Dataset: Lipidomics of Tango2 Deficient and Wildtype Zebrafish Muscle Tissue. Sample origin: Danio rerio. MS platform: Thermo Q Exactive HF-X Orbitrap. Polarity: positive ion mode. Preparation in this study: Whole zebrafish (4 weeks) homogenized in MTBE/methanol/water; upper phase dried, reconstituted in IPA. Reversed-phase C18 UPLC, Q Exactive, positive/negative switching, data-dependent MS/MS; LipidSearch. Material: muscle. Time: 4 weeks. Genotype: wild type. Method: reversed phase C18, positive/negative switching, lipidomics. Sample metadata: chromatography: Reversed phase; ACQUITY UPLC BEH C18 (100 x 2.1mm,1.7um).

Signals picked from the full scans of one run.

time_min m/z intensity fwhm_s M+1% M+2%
8.54 982.2775 5.5e6 92 - -
8.54 535.2965 4.9e6 7 - -
8.56 1640.0683 4.3e7 12 96 58
8.56 591.3602 1.2e7 7 40 -
8.56 883.5318 1.2e7 37 - -
8.56 623.3852 9.0e6 7 53 -
8.56 736.4899 7.8e6 8 - -
8.56 798.5073 4.2e6 5 - -
8.56 681.6492 3.3e6 9 - -
8.59 1590.0537 1.9e7 13 103 -
8.59 691.5388 1.7e7 8 42 -
8.59 597.4881 1.7e7 9 47 -
8.59 1622.0175 1.7e7 7 105 73
8.59 824.5229 1.5e7 8 49 -
8.59 683.5038 7.1e6 7 - -
8.59 1717.0175 5.2e6 8 - -
8.59 634.4803 4.2e6 7 - -
8.59 1721.4700 3.8e6 73 - -
8.61 794.5691 6.3e7 8 43 25
8.61 858.5045 5.4e7 8 52 12
8.61 366.3729 4.6e7 7 33 -
8.61 750.5432 2.8e7 9 46 -
8.61 716.5221 1.7e7 31 45 -
8.61 1694.0188 1.4e7 7 82 69
8.61 874.4787 1.3e7 8 67 -
8.61 608.4647 1.1e7 7 - -
8.61 842.5279 9.5e6 5 - -
8.61 1678.0488 9.1e6 7 77 -
8.61 349.3460 5.9e6 7 - -
8.61 1602.0539 5.4e6 8 79 60
8.61 1545.0788 4.1e6 21 - -
8.61 1797.4863 3.7e6 24 - -
8.61 1627.0530 3.5e6 9 - -
8.61 815.4639 3.4e6 8 - -
8.63 834.5636 3.4e7 9 58 -
8.63 623.5032 3.4e7 9 39 13
8.63 1614.0506 2.2e7 8 90 -
8.63 1719.0444 9.1e6 8 76 -
8.63 354.2788 8.8e6 8 - -
8.63 385.2734 6.2e6 8 - -
8.65 340.3572 4.2e7 9 23 -
8.65 1648.0364 2.6e7 8 123 65
8.65 851.6363 2.6e7 9 54 -
8.65 842.5686 2.6e7 10 59 -
8.65 1690.0869 1.6e7 7 91 57
8.65 1639.0543 6.9e6 9 - -
8.65 870.6002 5.7e6 7 - -
8.65 355.2831 4.1e6 10 - -
8.67 218.8671 1.4e7 20 - -
8.67 876.5504 9.5e6 12 - -
8.67 1709.1342 5.8e6 10 - -
8.67 1556.0724 5.7e6 8 - -
8.67 1574.4296 4.5e6 47 - -
8.67 1722.4678 3.9e6 48 - -
8.67 900.6060 2.9e6 14 - -
8.70 1534.0856 3.6e7 8 82 40
8.70 1658.1188 2.6e7 8 103 -
8.70 1582.0857 1.9e7 8 119 -
8.70 1203.3367 5.7e6 488 - -
8.70 1667.0876 5.6e6 10 - -
8.70 1598.0207 5.2e6 9 71 -
8.70 518.3243 3.2e6 12 - -
8.72 802.5359 6.4e7 12 48 -
8.72 1568.1089 5.0e7 8 104 60
8.72 818.5103 1.8e7 9 53 19
8.72 1523.0910 1.6e7 8 - -
8.72 786.5621 1.5e7 13 51 -
8.72 1625.0553 6.6e6 5 - -
8.72 774.5064 3.8e6 12 - -
8.72 707.4414 3.7e6 5 - -
8.72 1798.4855 2.9e6 16 - -
8.74 814.5750 5.0e7 8 55 -
8.74 1608.1018 4.4e7 10 94 -
8.74 1592.1027 2.8e7 5 - -
8.74 1684.1344 1.9e7 8 103 -
8.74 902.5657 1.1e7 8 59 -
8.74 1652.1315 7.4e6 7 125 71
8.74 1668.1412 7.3e6 5 72 -
8.74 1544.0706 5.7e6 12 - -
8.74 743.4631 4.7e6 13 - -
8.74 1711.1528 4.1e6 9 - -
8.74 918.5414 3.8e6 7 - -
8.76 621.4878 6.4e7 8 46 -
8.76 677.4323 1.8e7 10 62 -
8.76 842.5103 1.4e7 8 43 22
8.76 864.5904 7.7e6 7 66 -
8.76 1566.0566 7.4e6 13 - -
8.76 1530.0931 5.0e6 5 94 -
8.76 1676.1339 4.7e6 7 96 -
8.76 712.4917 4.7e6 9 47 -
8.76 1554.0882 4.3e6 7 - -
8.76 1577.1131 4.3e6 9 - -
8.76 1424.3924 4.0e6 232 - -
8.76 1580.1002 3.5e6 9 108 -
8.76 886.5914 3.4e6 5 - -
8.78 826.5370 4.5e7 9 54 -
8.78 599.5035 2.1e7 12 47 -
8.78 881.5167 9.9e6 8 - -
8.78 737.4914 5.4e6 12 - -
8.78 784.4892 4.4e6 8 - -
